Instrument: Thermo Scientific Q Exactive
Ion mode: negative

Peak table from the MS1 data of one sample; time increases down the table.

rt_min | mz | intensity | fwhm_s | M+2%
9.79 | 81.045 | 1.9e5 | 7 | -
9.79 | 127.051 | 1.3e5 | 5 | -
9.80 | 119.947 | 6.3e5 | 4 | -
9.81 | 187.097 | 1.5e5 | 8 | -
9.82 | 115.040 | 4.2e5 | 10 | -
9.82 | 116.928 | 3.4e5 | 3 | -
9.82 | 125.036 | 1.3e5 | 9 | -
9.83 | 94.925 | 4.6e5 | 5 | -
9.84 | 73.029 | 5.4e5 | 101 | -
9.86 | 92.928 | 6.5e5 | 24 | -
9.87 | 350.109 | 2.4e5 | 20 | -
9.87 | 74.024 | 1.5e5 | 10 | -
9.87 | 132.900 | 1.2e5 | 21 | -
9.88 | 131.139 | 1.4e5 | 3 | -
9.88 | 119.947 | 5.8e5 | 3 | -
9.88 | 282.084 | 5.1e5 | 40 | -
9.88 | 164.058 | 2.0e5 | 26 | -
9.89 | 121.944 | 2.0e5 | 27 | -
9.89 | 267.090 | 1.5e5 | 60 | -
9.89 | 206.002 | 1.3e5 | 19 | -
9.92 | 211.946 | 3.4e5 | 26 | -
9.93 | 101.061 | 3.9e5 | 3 | -
9.94 | 131.138 | 1.7e5 | 9 | -
9.95 | 205.050 | 1.4e5 | 26 | -
9.96 | 183.963 | 1.7e5 | 8 | -
9.97 | 235.953 | 1.8e5 | 21 | -
9.98 | 181.966 | 4.8e5 | 9 | -
9.98 | 101.061 | 3.6e5 | 3 | -
9.98 | 208.985 | 8.3e5 | 9 | -
9.98 | 83.025 | 3.5e5 | 7 | -
9.98 | 328.962 | 1.4e5 | 5 | -
9.99 | 74.024 | 1.6e5 | 9 | -
9.99 | 137.035 | 1.1e5 | 25 | -
10.00 | 256.059 | 1.6e5 | 44 | -
10.00 | 418.000 | 1.5e5 | 8 | -
10.01 | 221.066 | 1.2e5 | 2 | -
10.01 | 148.101 | 1.2e5 | 9 | -
10.01 | 286.978 | 1.3e5 | 16 | -
10.03 | 131.043 | 1.5e5 | 6 | -
10.04 | 124.051 | 5.6e5 | 2 | -
10.04 | 123.963 | 6.3e5 | 1 | -
10.05 | 227.201 | 1.1e5 | 103 | -
10.05 | 165.040 | 1.1e5 | 39 | -
10.06 | 521.032 | 1.6e5 | 9 | -
10.06 | 101.061 | 4.3e5 | 17 | -
10.07 | 87.045 | 2.8e5 | 2 | -
10.07 | 83.025 | 3.9e5 | 6 | -
10.08 | 261.055 | 2.1e5 | 54 | -
10.12 | 124.051 | 9.3e5 | 5 | -
10.13 | 250.025 | 1.2e5 | 15 | -
10.13 | 96.045 | 3.1e5 | 8 | -
10.13 | 128.071 | 3.0e5 | 51 | -
10.14 | 125.007 | 5.9e5 | 32 | -
10.14 | 131.071 | 1.2e5 | 39 | -
10.15 | 89.024 | 7.2e5 | 92 | -
10.15 | 106.981 | 1.7e5 | 33 | -
10.16 | 96.045 | 4.1e5 | 2 | -
10.16 | 150.023 | 1.8e5 | 16 | -
10.16 | 157.123 | 5.7e5 | 312 | -
10.16 | 499.051 | 2.4e5 | 13 | -
10.16 | 74.024 | 1.2e5 | 3 | -
10.17 | 251.017 | 2.1e5 | 19 | -
10.17 | 356.171 | 1.7e5 | 90 | -
10.17 | 491.115 | 1.2e5 | 24 | -
10.18 | 277.083 | 2.6e5 | 15 | -
10.19 | 247.166 | 6.2e5 | 14 | -
10.19 | 115.040 | 4.2e5 | 16 | -
10.19 | 616.129 | 1.3e5 | 19 | -
10.19 | 74.024 | 1.2e5 | 2 | -
10.20 | 150.039 | 4.6e5 | 40 | -
10.21 | 96.045 | 4.3e5 | 3 | -
10.21 | 187.003 | 2.3e5 | 41 | -
10.21 | 116.035 | 2.1e5 | 19 | -
10.22 | 81.953 | 1.3e5 | 22 | -
10.22 | 147.986 | 1.2e5 | 16 | -
10.22 | 123.963 | 9.6e5 | 12 | -
10.22 | 87.045 | 3.0e5 | 67 | -
10.23 | 129.056 | 3.8e5 | 86 | -
10.23 | 125.004 | 2.4e5 | 32 | -
10.24 | 124.052 | 8.7e5 | 4 | -
10.24 | 148.101 | 1.2e5 | 16 | -
10.25 | 105.989 | 5.3e5 | 8 | -
10.26 | 131.139 | 1.2e5 | 5 | -
10.26 | 96.045 | 5.2e5 | 16 | -
10.27 | 184.025 | 6.0e5 | 23 | -
10.30 | 134.047 | 4.2e5 | 2 | -
10.32 | 147.987 | 1.1e5 | 2 | -
10.32 | 124.051 | 7.4e5 | 4 | -
10.33 | 283.078 | 2.6e5 | 35 | -
10.34 | 134.047 | 4.0e5 | 2 | -
10.34 | 147.986 | 1.2e5 | 7 | -
10.35 | 116.071 | 3.1e5 | 142 | -
10.35 | 122.976 | 2.6e5 | 13 | -
10.35 | 74.024 | 1.1e5 | 2 | -
10.36 | 149.047 | 5.7e5 | 65 | -
10.37 | 130.041 | 1.0e6 | 4 | -
10.37 | 150.039 | 4.7e5 | 23 | -
10.37 | 134.047 | 4.3e5 | 3 | -
10.37 | 101.061 | 4.0e5 | 9 | -
10.38 | 180.142 | 1.3e5 | 5 | -
10.39 | 124.051 | 6.5e5 | 3 | -
10.39 | 148.101 | 1.2e5 | 4 | -
10.39 | 74.024 | 1.1e5 | 3 | -
10.41 | 163.040 | 2.0e5 | 9 | -
10.42 | 230.046 | 1.7e5 | 41 | -
10.42 | 74.024 | 1.1e5 | 2 | -
10.45 | 123.962 | 5.4e5 | 2 | -
10.45 | 179.987 | 1.4e5 | 3 | -
10.45 | 74.024 | 1.1e5 | 2 | -
10.45 | 147.985 | 1.1e5 | 3 | -
10.47 | 124.051 | 6.0e5 | 5 | -
10.49 | 130.038 | 3.1e5 | 2 | -
10.49 | 101.061 | 3.7e5 | 139 | -
10.50 | 124.052 | 5.6e5 | 5 | -
10.50 | 130.135 | 5.5e5 | 5 | -
10.51 | 179.990 | 1.6e5 | 5 | -
10.51 | 124.984 | 1.2e5 | 9 | -
10.52 | 130.038 | 3.6e5 | 2 | -
10.52 | 163.040 | 2.1e5 | 7 | -
10.54 | 130.133 | 2.5e5 | 2 | -
10.57 | 124.050 | 4.2e5 | 1 | -
10.57 | 179.988 | 1.7e5 | 4 | -
10.59 | 124.051 | 5.1e5 | 3 | -
10.59 | 130.135 | 3.5e5 | 4 | -
10.61 | 186.103 | 3.3e5 | 137 | -
10.61 | 180.144 | 1.7e5 | 12 | -
10.62 | 87.020 | 1.5e5 | 31 | -
10.64 | 130.040 | 2.8e5 | 2 | -
10.64 | 179.990 | 1.7e5 | 2 | -
10.65 | 123.963 | 4.5e5 | 4 | -
10.66 | 130.135 | 2.3e5 | 7 | -
10.70 | 124.051 | 3.8e5 | 2 | -
10.71 | 180.143 | 1.7e5 | 4 | -
10.76 | 180.145 | 1.7e5 | 4 | -
10.76 | 123.963 | 3.9e5 | 2 | -
10.77 | 179.989 | 1.7e5 | 5 | -
10.77 | 123.963 | 4.1e5 | 2 | -
10.79 | 116.112 | 1.6e5 | 4 | -
10.81 | 124.051 | 4.0e5 | 4 | -
10.81 | 180.143 | 1.7e5 | 2 | -
10.82 | 177.096 | 3.5e5 | 37 | -
10.82 | 116.032 | 2.3e5 | 2 | -
10.82 | 130.040 | 1.7e5 | 2 | -
10.82 | 179.990 | 1.6e5 | 2 | -
10.84 | 152.048 | 2.7e5 | 49 | -
10.84 | 241.086 | 3.2e5 | 48 | -
10.84 | 116.031 | 2.8e5 | 3 | -
10.85 | 116.111 | 2.8e5 | 2 | -
10.85 | 102.056 | 2.4e5 | 48 | -
10.85 | 179.067 | 1.2e5 | 25 | -
10.85 | 297.145 | 3.0e5 | 31 | -
10.86 | 123.963 | 3.8e5 | 5 | -
10.86 | 233.150 | 1.2e5 | 8 | -
10.88 | 116.032 | 3.2e5 | 3 | -
10.88 | 130.040 | 1.5e5 | 3 | -
10.92 | 130.135 | 1.4e5 | 6 | -
10.92 | 124.051 | 3.5e5 | 5 | -
10.92 | 116.035 | 2.0e5 | 5 | -
10.95 | 112.985 | 1.4e5 | 120 | -
10.95 | 537.664 | 1.3e5 | 19 | -
10.96 | 180.144 | 1.8e5 | 5 | -
10.96 | 116.030 | 2.9e5 | 3 | -
10.96 | 123.962 | 2.4e5 | 4 | -
10.96 | 179.987 | 1.4e5 | 4 | -
10.97 | 116.032 | 3.8e5 | 6 | -
10.97 | 179.990 | 1.9e5 | 9 | -
11.00 | 124.051 | 3.1e5 | 3 | -
11.00 | 180.144 | 2.0e5 | 3 | -
11.00 | 130.135 | 1.2e5 | 3 | -
11.06 | 105.989 | 9.9e5 | 89 | -
11.08 | 116.031 | 4.1e5 | 6 | -
11.08 | 93.034 | 1.8e5 | 71 | -
11.09 | 182.070 | 1.2e5 | 40 | -
11.11 | 116.032 | 4.6e5 | 3 | -
11.11 | 179.988 | 2.3e5 | 5 | -
11.11 | 130.039 | 1.2e5 | 15 | -
11.12 | 327.063 | 2.7e5 | 33 | -
11.12 | 180.144 | 2.3e5 | 5 | -
11.13 | 116.111 | 4.7e5 | 3 | -
11.13 | 141.070 | 1.2e5 | 5 | -
11.15 | 119.947 | 1.8e5 | 30 | -
11.15 | 526.166 | 1.1e5 | 20 | -
11.17 | 116.112 | 5.2e5 | 6 | -
11.17 | 124.052 | 2.7e5 | 5 | -
11.19 | 140.964 | 1.2e5 | 13 | -
11.21 | 525.664 | 2.3e5 | 23 | -
11.21 | 238.025 | 1.4e5 | 35 | -
11.22 | 124.051 | 2.9e5 | 1 | -
11.22 | 163.040 | 2.8e5 | 42 | -
11.22 | 265.044 | 1.2e5 | 27 | -
11.25 | 262.069 | 3.6e5 | 41 | -
11.25 | 116.031 | 5.1e5 | 6 | -
11.25 | 119.050 | 2.2e5 | 64 | -
11.26 | 208.934 | 1.2e5 | 12 | -
11.27 | 235.953 | 2.0e5 | 20 | -
11.29 | 166.014 | 1.4e5 | 55 | -
11.30 | 163.040 | 2.7e5 | 12 | -
11.30 | 222.015 | 1.9e5 | 35 | -
11.30 | 225.015 | 6.0e5 | 26 | -
11.30 | 183.004 | 2.1e5 | 61 | -
11.30 | 525.158 | 1.2e5 | 16 | -
11.30 | 172.958 | 1.2e5 | 15 | -
11.32 | 116.112 | 5.6e5 | 2 | -
11.33 | 123.963 | 3.2e5 | 1 | -
11.33 | 179.990 | 2.2e5 | 1 | -
11.33 | 124.984 | 2.1e5 | 10 | -
11.33 | 116.031 | 5.9e5 | 6 | -
11.34 | 524.656 | 2.6e5 | 15 | -
11.34 | 341.076 | 1.2e5 | 4 | -
11.34 | 501.664 | 1.2e5 | 19 | -
11.34 | 430.114 | 1.1e5 | 5 | -
11.39 | 116.032 | 6.2e5 | 2 | -
11.42 | 116.111 | 6.3e5 | 5 | -
11.42 | 141.071 | 1.4e5 | 2 | -
11.43 | 116.032 | 6.7e5 | 1 | -
11.43 | 123.962 | 3.6e5 | 3 | -
11.43 | 140.962 | 1.5e5 | 5 | -
11.43 | 418.000 | 1.4e5 | 34 | -
11.46 | 116.112 | 5.8e5 | 3 | -
11.46 | 124.052 | 3.2e5 | 2 | -
11.46 | 123.964 | 3.0e5 | 2 | -
11.46 | 141.072 | 1.2e5 | 2 | -
11.46 | 140.965 | 1.2e5 | 2 | -
11.46 | 179.991 | 1.1e5 | 2 | -
11.46 | 273.000 | 1.2e5 | 47 | -
11.47 | 116.031 | 7.0e5 | 2 | -
11.47 | 127.001 | 1.2e5 | 58 | -
11.49 | 116.111 | 7.1e5 | 4 | -
11.49 | 156.990 | 6.7e5 | 76 | -
11.49 | 124.051 | 3.9e5 | 3 | -
11.49 | 210.999 | 3.1e5 | 57 | -
11.49 | 141.070 | 1.5e5 | 7 | -
11.49 | 203.029 | 1.3e5 | 19 | -
11.51 | 197.808 | 7.3e5 | 1 | -
11.51 | 195.810 | 6.0e5 | 1 | -
11.51 | 199.805 | 3.9e5 | 1 | -
11.51 | 209.949 | 3.3e5 | 2 | 12
11.51 | 173.004 | 3.1e5 | 8 | -
11.51 | 187.861 | 2.8e5 | 2 | -
11.51 | 134.894 | 2.3e5 | 2 | -
11.51 | 189.858 | 1.7e5 | 2 | -
11.51 | 176.981 | 1.6e5 | 13 | -
11.51 | 158.846 | 1.3e5 | 1 | -
11.51 | 92.928 | 1.1e5 | 3 | -
11.51 | 175.001 | 1.1e5 | 8 | -
11.53 | 283.028 | 1.3e5 | 18 | -
11.55 | 116.030 | 4.9e5 | 3 | -
11.55 | 223.019 | 1.2e5 | 35 | -
11.56 | 352.121 | 3.2e5 | 7 | -
11.56 | 290.102 | 1.9e5 | 7 | -
11.56 | 116.112 | 7.3e5 | 3 | -
11.57 | 258.083 | 3.6e5 | 16 | -
11.59 | 142.020 | 5.6e5 | 66 | -
11.59 | 198.074 | 8.3e5 | 27 | -
11.60 | 217.003 | 8.7e5 | 21 | -
11.62 | 250.076 | 1.4e5 | 7 | -
11.62 | 94.972 | 1.4e5 | 47 | -
11.63 | 83.025 | 5.6e5 | 94 | -
11.63 | 116.033 | 7.3e5 | 1 | -
11.63 | 314.119 | 5.7e5 | 4 | -
11.63 | 384.087 | 1.5e5 | 3 | -
11.64 | 423.174 | 8.0e5 | 8 | -
11.64 | 196.061 | 6.8e5 | 9 | -
11.64 | 134.047 | 4.6e5 | 80 | -
11.64 | 185.022 | 3.1e5 | 5 | -
11.64 | 119.035 | 2.6e5 | 58 | -
11.64 | 357.109 | 1.7e5 | 13 | -
11.64 | 145.025 | 1.4e5 | 6 | -
11.64 | 199.055 | 1.1e5 | 14 | -
11.64 | 523.126 | 1.7e5 | 8 | -
11.64 | 250.068 | 1.2e5 | 3 | -
11.65 | 115.040 | 5.7e5 | 93 | -
11.65 | 99.006 | 1.2e5 | 18 | -
11.65 | 144.030 | 4.1e5 | 9 | -
11.65 | 124.049 | 3.9e5 | 2 | 15
11.65 | 106.981 | 3.3e5 | 2 | -
11.65 | 266.019 | 2.2e5 | 10 | -
11.65 | 196.072 | 2.1e5 | 6 | -
11.66 | 261.028 | 3.3e5 | 6 | -
11.66 | 287.034 | 5.0e5 | 6 | -
11.66 | 111.020 | 2.7e5 | 38 | -
11.66 | 158.020 | 2.0e5 | 6 | -
11.66 | 148.007 | 1.4e5 | 5 | -
11.66 | 356.113 | 1.3e5 | 5 | -
11.66 | 279.094 | 1.2e5 | 5 | -
11.67 | 485.085 | 2.5e5 | 5 | -
11.67 | 139.051 | 1.4e5 | 6 | -
11.68 | 339.048 | 1.7e5 | 6 | -
11.68 | 173.081 | 1.5e5 | 6 | -
11.68 | 499.051 | 8.3e5 | 5 | -
11.68 | 251.017 | 6.5e5 | 5 | -
11.68 | 462.058 | 5.1e5 | 5 | -
11.68 | 106.981 | 4.6e5 | 5 | -
11.68 | 221.066 | 3.6e5 | 4 | -
11.68 | 111.020 | 2.3e5 | 10 | -
11.68 | 112.040 | 2.1e5 | 17 | -
11.68 | 874.094 | 1.7e5 | 4 | -
11.68 | 183.974 | 1.3e5 | 9 | -
11.68 | 363.109 | 1.2e5 | 5 | -
11.69 | 199.969 | 8.2e5 | 8 | -
11.69 | 125.004 | 7.1e5 | 7 | -
11.69 | 206.010 | 5.4e5 | 16 | -
11.69 | 250.026 | 3.5e5 | 4 | -
11.69 | 173.093 | 3.0e5 | 6 | -
11.69 | 126.019 | 1.5e5 | 6 | -
11.69 | 501.046 | 1.5e5 | 4 | -
11.69 | 108.029 | 1.4e5 | 8 | -
11.70 | 81.953 | 3.4e5 | 6 | -
11.70 | 217.102 | 1.3e5 | 5 | -
11.70 | 80.965 | 1.2e5 | 6 | -
11.70 | 94.980 | 7.9e5 | 7 | -
11.70 | 341.113 | 2.8e5 | 6 | -
11.70 | 312.086 | 2.6e5 | 9 | -
11.70 | 105.019 | 2.3e5 | 7 | -
11.70 | 263.068 | 1.8e5 | 5 | -
11.70 | 374.036 | 1.8e5 | 4 | -
11.71 | 90.019 | 4.5e5 | 4 | -
11.71 | 624.065 | 3.5e5 | 6 | 28
11.71 | 749.080 | 2.3e5 | 5 | -
11.72 | 118.078 | 1.8e5 | 11 | -
11.72 | 81.045 | 1.5e5 | 5 | -
11.72 | 83.025 | 5.2e5 | 6 | -
11.72 | 117.069 | 4.4e5 | 13 | -
11.72 | 150.023 | 2.5e5 | 5 | -
11.72 | 126.019 | 1.3e5 | 4 | -
11.73 | 89.024 | 7.3e5 | 7 | -
11.73 | 212.059 | 1.7e5 | 35 | -
11.73 | 96.960 | 1.2e5 | 11 | -
11.74 | 309.087 | 4.6e5 | 7 | -
11.74 | 309.109 | 2.9e5 | 5 | -
11.74 | 167.013 | 2.4e5 | 15 | -
11.74 | 134.894 | 2.2e5 | 9 | -
11.75 | 124.053 | 5.8e5 | 5 | -
11.75 | 521.033 | 1.7e5 | 9 | -
11.75 | 304.159 | 1.2e5 | 12 | -
11.76 | 301.151 | 5.5e5 | 11 | -
11.77 | 378.140 | 2.2e5 | 14 | -
11.77 | 418.000 | 1.1e5 | 3 | -
11.78 | 116.112 | 9.6e5 | 1 | -
11.78 | 378.149 | 4.2e5 | 27 | -
11.78 | 100.030 | 3.9e5 | 5 | -
11.78 | 74.999 | 3.4e5 | 4 | -
11.78 | 121.972 | 1.5e5 | 18 | -
11.79 | 208.985 | 2.9e5 | 4 | -
11.79 | 181.966 | 2.2e5 | 7 | -
11.79 | 87.027 | 1.9e5 | 4 | -
11.79 | 117.037 | 4.2e5 | 5 | -
11.80 | 73.029 | 4.6e5 | 4 | -
11.80 | 134.047 | 3.9e5 | 5 | -
11.81 | 122.976 | 7.9e5 | 6 | -
11.81 | 116.110 | 4.8e5 | 3 | -
11.81 | 89.024 | 6.9e5 | 3 | -
11.81 | 223.056 | 5.6e5 | 4 | -
11.81 | 105.989 | 5.0e5 | 3 | -
11.81 | 292.061 | 1.6e5 | 8 | -
11.82 | 85.999 | 7.5e5 | 147 | -
11.82 | 74.999 | 4.3e5 | 3 | -
11.82 | 143.071 | 1.4e5 | 112 | -
11.83 | 115.040 | 5.3e5 | 5 | -
11.83 | 366.150 | 4.7e5 | 12 | -
11.83 | 122.045 | 4.4e5 | 7 | -
11.83 | 116.030 | 3.3e5 | 3 | -
11.83 | 117.019 | 2.3e5 | 21 | -
11.84 | 220.951 | 4.1e5 | 4 | -
11.84 | 135.971 | 3.3e5 | 10 | -
11.84 | 87.027 | 2.4e5 | 3 | -
11.84 | 146.966 | 2.4e5 | 5 | -
11.85 | 173.056 | 4.3e5 | 9 | -
11.86 | 73.029 | 4.8e5 | 2 | -
11.86 | 92.928 | 1.7e5 | 3 | -
11.86 | 153.059 | 1.2e5 | 6 | -
11.86 | 200.020 | 2.8e5 | 12 | -
11.86 | 227.067 | 1.7e5 | 15 | -
11.86 | 94.925 | 1.4e5 | 3 | -
11.87 | 122.975 | 7.6e5 | 4 | -
11.87 | 171.066 | 1.8e5 | 16 | -
11.87 | 127.076 | 1.4e5 | 19 | -
11.88 | 115.040 | 4.3e5 | 1 | -
11.88 | 117.038 | 6.5e5 | 5 | -
11.88 | 73.020 | 4.1e5 | 8 | -
11.88 | 182.971 | 1.7e5 | 16 | -
11.88 | 137.986 | 1.2e5 | 21 | -
11.89 | 89.024 | 7.1e5 | 6 | -
11.89 | 220.945 | 6.9e5 | 14 | -
11.89 | 73.029 | 4.8e5 | 3 | -
11.89 | 167.021 | 1.6e5 | 10 | -
11.89 | 448.212 | 1.6e5 | 6 | -
11.90 | 74.999 | 5.7e5 | 6 | -
11.90 | 115.040 | 4.2e5 | 2 | -
11.90 | 83.025 | 3.8e5 | 33 | -
11.90 | 116.110 | 3.2e5 | 2 | -
11.90 | 250.076 | 3.1e5 | 11 | -
11.90 | 116.113 | 1.8e5 | 8 | -
11.90 | 76.039 | 2.2e5 | 8 | -
11.92 | 518.101 | 1.5e5 | 2 | -
11.92 | 215.033 | 7.1e5 | 35 | 32
11.92 | 92.928 | 6.6e5 | 2 | -
11.92 | 225.054 | 5.2e5 | 33 | -
11.92 | 94.925 | 5.0e5 | 1 | -
11.92 | 219.046 | 4.8e5 | 7 | -
